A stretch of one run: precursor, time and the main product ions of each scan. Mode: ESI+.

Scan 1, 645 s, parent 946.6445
	158.967 | 14
	226.951 | 22
	242.929 | 6
	278.190 | 6
	326.869 | 6
	337.065 | 6
	362.928 | 8
	438.502 | 6
	439.499 | 6
	647.398 | 7
	702.851 | 6
	857.757 | 6
	943.988 | 12
	946.643 | 100

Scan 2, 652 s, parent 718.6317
	158.962 | 11
	226.950 | 19
	252.881 | 8
	298.991 | 10
	311.941 | 10
	330.246 | 9
	389.857 | 8
	430.916 | 12
	446.905 | 9
	467.393 | 11
	483.204 | 11
	566.895 | 8
	612.844 | 11
	718.628 | 100

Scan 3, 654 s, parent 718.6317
	226.949 | 30
	294.937 | 10
	362.932 | 8
	376.085 | 8
	430.918 | 10
	431.914 | 7
	446.874 | 12
	447.902 | 9
	647.449 | 8
	672.461 | 8
	681.446 | 8
	702.882 | 8
	716.437 | 9
	718.629 | 100

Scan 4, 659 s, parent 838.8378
	158.965 | 18
	173.128 | 10
	226.951 | 100
	294.938 | 13
	324.247 | 10
	362.927 | 21
	430.912 | 28
	498.903 | 30
	566.886 | 29
	634.873 | 21
	686.578 | 11
	702.866 | 73
	707.428 | 12
	770.852 | 12

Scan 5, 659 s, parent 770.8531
	158.964 | 22
	226.950 | 100
	227.959 | 14
	362.924 | 26
	430.819 | 11
	430.911 | 13
	474.385 | 17
	498.898 | 21
	514.378 | 14
	566.888 | 23
	634.881 | 16
	736.601 | 17
	752.628 | 14
	767.502 | 10

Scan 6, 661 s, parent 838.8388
	158.969 | 17
	226.952 | 100
	228.950 | 18
	271.322 | 15
	294.938 | 20
	362.927 | 17
	430.916 | 33
	498.905 | 27
	522.467 | 14
	566.889 | 69
	634.887 | 17
	702.860 | 50
	703.865 | 14
	770.848 | 16

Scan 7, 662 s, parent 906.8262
	158.965 | 12
	226.951 | 100
	294.937 | 9
	348.860 | 10
	362.929 | 14
	430.915 | 12
	454.811 | 10
	466.253 | 9
	498.906 | 12
	566.891 | 16
	634.879 | 31
	702.870 | 28
	702.951 | 10
	770.848 | 14

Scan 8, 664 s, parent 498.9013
	156.146 | 11
	158.964 | 24
	185.888 | 14
	226.952 | 100
	228.955 | 16
	252.873 | 20
	294.941 | 15
	362.927 | 22
	430.926 | 13
	455.316 | 11
	495.568 | 13
	496.315 | 12
	496.800 | 11
	497.317 | 12

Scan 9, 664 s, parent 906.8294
	158.964 | 9
	222.090 | 10
	226.953 | 100
	294.937 | 10
	362.928 | 16
	430.923 | 10
	474.979 | 10
	549.307 | 10
	634.872 | 18
	702.871 | 14
	718.638 | 10
	768.649 | 10
	770.856 | 11
	838.824 | 20

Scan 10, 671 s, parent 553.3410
	148.982 | 10
	158.961 | 12
	226.947 | 12
	375.858 | 8
	441.211 | 18
	482.771 | 8
	497.278 | 100
	498.281 | 57
	499.282 | 11
	499.299 | 14
	550.622 | 28
	550.712 | 9
	551.362 | 9
	551.634 | 9

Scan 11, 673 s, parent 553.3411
	123.120 | 5
	232.129 | 5
	254.278 | 6
	441.213 | 6
	442.215 | 7
	480.321 | 4
	497.278 | 100
	498.281 | 47
	499.283 | 5
	529.849 | 5
	538.314 | 8
	550.624 | 11
	551.366 | 4
	551.622 | 5

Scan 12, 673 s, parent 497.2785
	135.047 | 6
	158.962 | 15
	226.951 | 100
	227.948 | 7
	270.326 | 8
	362.927 | 22
	364.777 | 6
	395.236 | 7
	432.220 | 6
	441.225 | 6
	471.814 | 6
	478.534 | 6
	494.565 | 63
	495.567 | 48

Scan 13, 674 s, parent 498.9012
	158.963 | 20
	226.951 | 100
	227.957 | 19
	235.135 | 9
	286.309 | 8
	294.938 | 8
	362.930 | 14
	430.915 | 21
	495.562 | 26
	496.325 | 14
	496.528 | 9
	496.569 | 8
	497.289 | 14
	497.345 | 13

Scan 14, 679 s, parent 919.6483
	158.963 | 28
	226.948 | 90
	237.116 | 21
	299.924 | 22
	430.922 | 34
	444.861 | 20
	547.370 | 21
	565.965 | 28
	591.351 | 25
	677.977 | 25
	740.272 | 21
	789.986 | 55
	790.048 | 21
	919.649 | 100

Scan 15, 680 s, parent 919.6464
	158.962 | 18
	195.869 | 18
	226.951 | 100
	242.944 | 17
	377.163 | 22
	579.266 | 18
	590.326 | 18
	603.381 | 17
	673.427 | 21
	677.973 | 27
	715.438 | 17
	718.642 | 20
	789.986 | 18
	919.643 | 43

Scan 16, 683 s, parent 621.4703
	138.028 | 5
	142.940 | 3
	211.062 | 5
	394.265 | 4
	407.276 | 19
	408.281 | 6
	421.305 | 4
	477.349 | 5
	478.364 | 7
	603.464 | 4
	604.463 | 4
	619.406 | 5
	619.441 | 6
	621.469 | 100

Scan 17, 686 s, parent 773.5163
	158.967 | 4
	226.951 | 22
	313.267 | 4
	362.927 | 11
	430.913 | 14
	497.306 | 11
	498.308 | 7
	498.902 | 13
	517.278 | 8
	566.896 | 5
	634.877 | 3
	702.862 | 5
	770.585 | 4
	773.516 | 100

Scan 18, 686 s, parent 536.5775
	194.096 | 8
	226.954 | 10
	228.227 | 9
	258.290 | 8
	284.295 | 35
	285.289 | 8
	318.812 | 8
	441.296 | 8
	454.784 | 8
	465.226 | 9
	469.374 | 8
	471.800 | 9
	533.829 | 15
	536.575 | 100

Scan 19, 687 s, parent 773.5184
	226.951 | 14
	239.238 | 3
	313.273 | 3
	362.926 | 6
	430.915 | 11
	497.309 | 12
	498.315 | 9
	498.900 | 9
	517.278 | 4
	518.285 | 3
	566.889 | 5
	634.870 | 5
	687.507 | 3
	773.517 | 100

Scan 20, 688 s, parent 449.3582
	158.967 | 61
	163.116 | 41
	226.948 | 100
	235.128 | 50
	242.929 | 37
	243.948 | 94
	256.295 | 39
	260.027 | 50
	261.026 | 39
	265.206 | 42
	292.958 | 44
	379.024 | 41
	447.406 | 46
	449.352 | 64

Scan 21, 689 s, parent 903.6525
	158.964 | 17
	182.972 | 11
	226.950 | 100
	334.007 | 12
	430.909 | 20
	468.332 | 12
	509.267 | 19
	558.851 | 11
	566.882 | 27
	634.873 | 23
	697.477 | 13
	702.862 | 32
	707.391 | 11
	770.859 | 35

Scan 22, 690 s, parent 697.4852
	158.964 | 4
	226.952 | 12
	362.933 | 5
	422.875 | 4
	430.914 | 15
	469.278 | 23
	470.282 | 5
	684.692 | 3
	694.467 | 4
	694.596 | 4
	694.630 | 4
	694.944 | 4
	695.620 | 6
	697.487 | 100

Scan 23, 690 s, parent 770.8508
	158.963 | 31
	226.952 | 100
	362.924 | 47
	430.916 | 27
	497.313 | 12
	498.901 | 38
	499.901 | 14
	517.277 | 12
	566.884 | 23
	636.908 | 14
	637.426 | 12
	698.483 | 14
	702.863 | 13
	768.498 | 13

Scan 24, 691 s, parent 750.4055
	158.966 | 7
	226.952 | 14
	430.910 | 11
	442.861 | 8
	694.338 | 10
	709.380 | 100
	710.380 | 62
	711.379 | 58
	712.376 | 21
	713.386 | 12
	746.847 | 11
	747.388 | 8
	747.584 | 8
	748.594 | 7

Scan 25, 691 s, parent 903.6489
	158.966 | 17
	226.951 | 100
	227.957 | 14
	294.930 | 14
	362.925 | 28
	430.913 | 14
	498.904 | 13
	506.822 | 12
	634.877 | 22
	673.416 | 12
	702.867 | 46
	770.846 | 13
	901.627 | 18
	903.658 | 17

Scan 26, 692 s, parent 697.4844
	158.966 | 17
	200.954 | 11
	226.952 | 32
	285.239 | 12
	362.922 | 24
	427.257 | 11
	430.913 | 25
	469.275 | 14
	471.284 | 10
	566.886 | 14
	694.459 | 12
	694.614 | 27
	695.620 | 12
	697.484 | 100

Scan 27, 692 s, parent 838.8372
	158.124 | 10
	158.963 | 9
	226.951 | 100
	227.955 | 18
	362.926 | 28
	430.913 | 15
	498.914 | 8
	566.888 | 25
	634.875 | 14
	702.858 | 25
	703.878 | 13
	770.850 | 16
	773.258 | 7
	835.452 | 11

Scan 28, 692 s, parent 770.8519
	158.961 | 25
	195.007 | 16
	226.952 | 100
	235.134 | 11
	294.944 | 16
	362.926 | 60
	417.014 | 25
	430.912 | 30
	498.901 | 51
	566.885 | 20
	567.893 | 10
	634.880 | 29
	699.499 | 14
	702.861 | 20

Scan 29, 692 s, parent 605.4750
	164.922 | 16
	200.948 | 10
	234.040 | 8
	276.199 | 9
	282.311 | 8
	283.323 | 8
	405.835 | 8
	437.192 | 8
	569.357 | 8
	569.844 | 9
	586.319 | 8
	603.409 | 17
	603.526 | 9
	605.474 | 100

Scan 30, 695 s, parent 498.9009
	90.975 | 7
	158.967 | 26
	159.966 | 7
	195.137 | 7
	226.950 | 100
	252.881 | 7
	294.942 | 10
	320.860 | 10
	362.925 | 16
	495.573 | 22
	496.314 | 10
	496.526 | 7
	496.572 | 7
	497.314 | 10

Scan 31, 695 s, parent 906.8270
	158.965 | 33
	226.951 | 100
	362.925 | 45
	430.908 | 20
	451.477 | 10
	461.174 | 9
	498.893 | 19
	522.640 | 10
	566.886 | 13
	634.875 | 25
	702.861 | 19
	739.573 | 10
	770.857 | 27
	906.840 | 9

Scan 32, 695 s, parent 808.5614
	134.133 | 8
	146.117 | 100
	147.124 | 15
	148.124 | 8
	158.966 | 11
	226.952 | 26
	304.092 | 8
	305.194 | 10
	352.827 | 9
	430.340 | 8
	430.908 | 12
	498.895 | 8
	654.340 | 8
	709.371 | 8

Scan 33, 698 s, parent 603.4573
	158.966 | 7
	160.967 | 8
	226.949 | 13
	254.275 | 7
	293.213 | 7
	313.204 | 8
	362.926 | 13
	376.320 | 8
	379.912 | 8
	419.276 | 8
	430.922 | 7
	465.222 | 7
	601.457 | 9
	603.456 | 100

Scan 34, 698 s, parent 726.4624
	226.948 | 4
	252.876 | 3
	320.867 | 3
	456.831 | 3
	482.307 | 3
	579.869 | 3
	595.370 | 2
	685.433 | 100
	686.434 | 38
	687.446 | 13
	687.753 | 3
	688.438 | 4
	688.474 | 4
	724.515 | 5

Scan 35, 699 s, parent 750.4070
	693.347 | 3
	709.380 | 100
	710.383 | 47
	711.380 | 52
	712.381 | 20
	713.385 | 7
	750.404 | 4

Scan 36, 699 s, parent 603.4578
	142.945 | 7
	216.927 | 5
	226.951 | 9
	227.966 | 5
	306.311 | 5
	313.282 | 8
	346.289 | 6
	430.904 | 6
	460.290 | 8
	560.550 | 5
	586.444 | 5
	601.472 | 6
	601.527 | 7
	603.461 | 100

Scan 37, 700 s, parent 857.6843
	158.966 | 19
	216.921 | 11
	226.951 | 100
	242.919 | 13
	298.276 | 13
	352.898 | 12
	435.371 | 12
	463.078 | 12
	566.895 | 11
	651.844 | 14
	755.575 | 22
	756.803 | 14
	853.589 | 14
	857.687 | 19

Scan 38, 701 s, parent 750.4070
	693.348 | 2
	709.380 | 100
	710.384 | 45
	711.380 | 47
	712.381 | 19
	713.382 | 4
	750.407 | 4

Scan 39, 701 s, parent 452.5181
	128.956 | 9
	179.006 | 7
	188.983 | 8
	214.256 | 11
	226.944 | 5
	242.281 | 8
	254.304 | 7
	258.280 | 7
	318.887 | 7
	380.025 | 6
	409.303 | 7
	452.518 | 100

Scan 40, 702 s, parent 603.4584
	225.924 | 3
	226.952 | 13
	291.196 | 5
	292.195 | 4
	300.870 | 3
	359.158 | 3
	362.925 | 12
	363.938 | 3
	430.912 | 10
	498.905 | 6
	599.935 | 3
	601.447 | 7
	601.531 | 3
	603.458 | 100

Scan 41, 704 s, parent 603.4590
	91.052 | 8
	95.084 | 9
	129.076 | 9
	226.951 | 22
	230.927 | 8
	265.894 | 9
	275.165 | 9
	291.195 | 14
	312.011 | 8
	347.160 | 8
	362.930 | 9
	379.249 | 9
	401.142 | 8
	603.460 | 100

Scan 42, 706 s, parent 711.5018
	185.050 | 1
	193.135 | 1
	211.206 | 3
	226.952 | 2
	285.241 | 2
	299.262 | 1
	469.278 | 8
	470.279 | 4
	483.293 | 5
	484.300 | 2
	574.485 | 1
	708.572 | 4
	709.581 | 3
	711.501 | 100

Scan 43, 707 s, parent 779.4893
	195.012 | 9
	226.948 | 12
	469.277 | 20
	470.285 | 10
	483.294 | 11
	570.865 | 10
	640.348 | 10
	711.497 | 100
	712.505 | 56
	713.504 | 34
	733.492 | 12
	775.545 | 14
	775.649 | 9
	776.600 | 9

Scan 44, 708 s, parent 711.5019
	158.964 | 3
	203.110 | 2
	226.953 | 7
	285.244 | 4
	462.351 | 2
	469.276 | 10
	469.342 | 2
	470.279 | 2
	483.299 | 7
	495.267 | 2
	708.491 | 3
	708.559 | 2
	709.577 | 3
	711.502 | 100

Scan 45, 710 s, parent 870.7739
	158.965 | 19
	185.153 | 15
	226.952 | 100
	362.922 | 20
	430.914 | 32
	482.863 | 12
	498.898 | 11
	533.254 | 19
	566.886 | 24
	593.270 | 42
	594.284 | 17
	646.498 | 14
	830.311 | 13
	832.302 | 17

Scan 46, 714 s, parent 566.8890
	158.963 | 60
	209.152 | 17
	226.953 | 100
	254.286 | 10
	293.940 | 9
	294.939 | 19
	341.862 | 11
	362.925 | 74
	365.304 | 9
	430.914 | 51
	469.297 | 9
	510.558 | 9
	564.625 | 13
	565.353 | 9

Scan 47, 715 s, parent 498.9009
	79.071 | 7
	158.960 | 12
	197.972 | 7
	226.951 | 100
	227.956 | 11
	294.936 | 7
	295.186 | 7
	321.204 | 8
	362.923 | 28
	363.932 | 10
	472.813 | 6
	495.363 | 7
	495.565 | 13
	496.558 | 10

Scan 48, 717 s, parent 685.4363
	664.437 | 1
	685.436 | 100

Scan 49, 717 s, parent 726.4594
	685.435 | 100
	686.437 | 40
	687.441 | 12
	688.442 | 2

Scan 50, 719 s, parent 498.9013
	113.989 | 7
	158.963 | 19
	159.969 | 8
	172.118 | 6
	226.951 | 100
	227.953 | 14
	294.942 | 11
	362.930 | 25
	363.964 | 7
	430.909 | 9
	495.568 | 16
	496.302 | 6
	496.569 | 9
	497.390 | 6

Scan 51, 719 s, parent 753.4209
	90.976 | 6
	226.950 | 8
	684.511 | 7
	685.435 | 100
	686.440 | 59
	687.446 | 18
	693.347 | 9
	694.355 | 8
	709.377 | 37
	710.388 | 25
	711.375 | 29
	712.379 | 14
	750.520 | 7
	753.421 | 9

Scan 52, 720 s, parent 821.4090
	157.098 | 11
	158.967 | 11
	161.107 | 15
	162.120 | 11
	202.054 | 14
	226.953 | 21
	362.923 | 16
	430.918 | 17
	683.507 | 31
	685.435 | 100
	686.436 | 77
	687.437 | 22
	688.445 | 11
	755.422 | 11

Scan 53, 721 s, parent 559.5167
	226.951 | 7
	227.954 | 7
	282.319 | 6
	310.302 | 7
	458.831 | 6
	466.121 | 6
	488.874 | 10
	492.445 | 8
	502.870 | 7
	517.869 | 7
	526.337 | 6
	556.489 | 6
	556.565 | 7
	559.518 | 100

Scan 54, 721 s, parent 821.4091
	122.161 | 10
	137.132 | 9
	158.964 | 10
	161.105 | 16
	163.146 | 13
	226.953 | 28
	455.950 | 9
	489.327 | 11
	683.501 | 31
	685.434 | 100
	685.510 | 23
	686.433 | 36
	687.446 | 13
	688.470 | 15

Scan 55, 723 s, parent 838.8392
	158.966 | 18
	226.952 | 100
	362.926 | 19
	430.913 | 37
	498.901 | 6
	566.889 | 21
	568.877 | 7
	581.235 | 10
	583.255 | 7
	634.876 | 12
	636.873 | 10
	686.442 | 7
	702.862 | 18
	836.971 | 6

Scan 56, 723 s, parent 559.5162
	162.942 | 4
	200.943 | 4
	216.932 | 5
	226.956 | 5
	239.134 | 4
	249.160 | 4
	352.898 | 10
	411.363 | 4
	426.986 | 4
	503.767 | 4
	516.542 | 4
	557.434 | 6
	557.488 | 5
	559.516 | 100

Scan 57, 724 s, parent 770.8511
	108.078 | 11
	144.051 | 12
	158.964 | 45
	185.036 | 11
	226.951 | 100
	362.928 | 30
	430.910 | 54
	498.905 | 52
	566.891 | 30
	632.420 | 11
	634.878 | 23
	635.883 | 12
	704.603 | 14
	706.634 | 11

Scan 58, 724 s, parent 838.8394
	158.961 | 19
	226.950 | 100
	227.894 | 7
	300.059 | 7
	362.929 | 16
	430.911 | 19
	498.906 | 11
	566.894 | 23
	567.901 | 12
	583.249 | 9
	634.879 | 11
	702.856 | 15
	704.859 | 10
	770.844 | 13

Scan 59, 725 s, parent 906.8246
	158.964 | 24
	226.951 | 100
	283.263 | 13
	284.288 | 12
	294.936 | 13
	362.923 | 29
	363.934 | 12
	430.910 | 18
	498.894 | 17
	566.888 | 28
	634.874 | 18
	649.461 | 12
	770.849 | 25
	772.850 | 13

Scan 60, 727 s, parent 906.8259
	158.968 | 18
	226.951 | 100
	362.928 | 28
	369.220 | 14
	399.302 | 12
	430.909 | 28
	498.893 | 13
	566.888 | 33
	583.244 | 13
	634.874 | 49
	770.854 | 41
	837.467 | 22
	838.834 | 20
	903.726 | 14

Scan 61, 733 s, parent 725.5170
	158.962 | 9
	162.073 | 6
	226.956 | 17
	320.864 | 6
	427.351 | 6
	658.605 | 8
	683.832 | 8
	685.435 | 100
	686.437 | 71
	687.444 | 16
	688.444 | 7
	723.532 | 6
	723.629 | 6
	725.512 | 37

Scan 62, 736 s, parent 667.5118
	160.110 | 6
	226.952 | 50
	227.125 | 6
	232.144 | 7
	295.970 | 6
	311.325 | 7
	362.927 | 17
	430.916 | 25
	437.167 | 7
	510.558 | 7
	560.683 | 6
	566.890 | 8
	665.758 | 9
	667.511 | 100

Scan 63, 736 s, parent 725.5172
	149.004 | 4
	177.155 | 5
	226.951 | 12
	320.868 | 5
	320.898 | 5
	362.927 | 4
	388.843 | 4
	469.262 | 6
	685.433 | 100
	686.437 | 30
	687.440 | 10
	710.438 | 5
	721.460 | 5
	725.517 | 15

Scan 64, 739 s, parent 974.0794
	226.952 | 59
	294.939 | 11
	362.928 | 21
	430.914 | 16
	466.532 | 100
	467.535 | 43
	566.889 | 9
	702.867 | 15
	770.847 | 9
	838.478 | 11
	838.836 | 17
	839.488 | 8
	970.687 | 10
	971.669 | 9

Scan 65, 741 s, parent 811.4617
	146.119 | 31
	147.096 | 10
	147.147 | 11
	148.112 | 11
	226.952 | 11
	305.170 | 18
	415.012 | 11
	535.268 | 12
	555.216 | 25
	556.220 | 12
	583.243 | 15
	676.641 | 13
	809.518 | 13
	811.461 | 100

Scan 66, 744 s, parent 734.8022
	158.964 | 60
	161.142 | 11
	226.950 | 100
	268.960 | 11
	294.937 | 21
	362.930 | 27
	430.911 | 58
	474.381 | 10
	498.919 | 17
	500.382 | 17
	566.885 | 17
	579.898 | 11
	670.613 | 12
	716.642 | 10

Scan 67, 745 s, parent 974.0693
	226.950 | 60
	227.960 | 8
	362.925 | 20
	430.913 | 18
	466.534 | 100
	467.539 | 43
	566.886 | 8
	702.863 | 10
	703.845 | 6
	757.806 | 6
	837.472 | 13
	838.833 | 9
	970.669 | 9
	971.666 | 8

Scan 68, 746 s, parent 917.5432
	158.968 | 28
	226.951 | 53
	242.919 | 22
	517.248 | 30
	532.245 | 26
	591.255 | 70
	592.256 | 54
	593.262 | 30
	608.266 | 32
	609.272 | 67
	677.981 | 31
	719.848 | 24
	789.982 | 31
	917.535 | 100

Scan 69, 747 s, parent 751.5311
	158.961 | 8
	197.994 | 7
	226.953 | 9
	311.260 | 10
	313.273 | 8
	314.286 | 12
	430.907 | 8
	495.294 | 22
	498.313 | 9
	686.435 | 8
	709.382 | 34
	710.382 | 22
	711.379 | 23
	751.532 | 100

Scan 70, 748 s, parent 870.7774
	158.965 | 18
	160.970 | 12
	226.952 | 100
	227.953 | 11
	362.927 | 20
	378.924 | 10
	430.908 | 28
	460.375 | 10
	498.896 | 15
	566.883 | 13
	568.898 | 14
	592.265 | 21
	593.269 | 30
	867.643 | 10

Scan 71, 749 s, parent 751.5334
	158.962 | 4
	226.955 | 8
	311.256 | 3
	430.916 | 4
	475.327 | 3
	495.291 | 5
	497.308 | 13
	685.488 | 3
	709.382 | 16
	710.384 | 8
	711.378 | 15
	712.381 | 5
	748.849 | 4
	751.533 | 100

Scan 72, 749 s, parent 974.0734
	158.962 | 23
	226.951 | 86
	362.926 | 17
	430.918 | 29
	466.533 | 100
	467.540 | 45
	468.543 | 15
	498.897 | 10
	508.538 | 13
	702.861 | 26
	770.843 | 10
	837.469 | 17
	839.484 | 11
	840.488 | 10

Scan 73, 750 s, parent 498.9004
	158.965 | 22
	226.951 | 100
	226.997 | 8
	227.957 | 16
	294.936 | 24
	357.147 | 7
	362.927 | 27
	362.989 | 8
	430.916 | 22
	437.204 | 7
	495.572 | 11
	496.330 | 7
	496.568 | 9
	498.894 | 7

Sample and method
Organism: Cyanobacteria
Acquired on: maXis
Preparation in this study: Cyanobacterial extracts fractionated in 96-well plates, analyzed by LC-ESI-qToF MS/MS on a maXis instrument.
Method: LC-ESI-qToF MS/MS, maXis
Data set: Cyanobacteria
Accession: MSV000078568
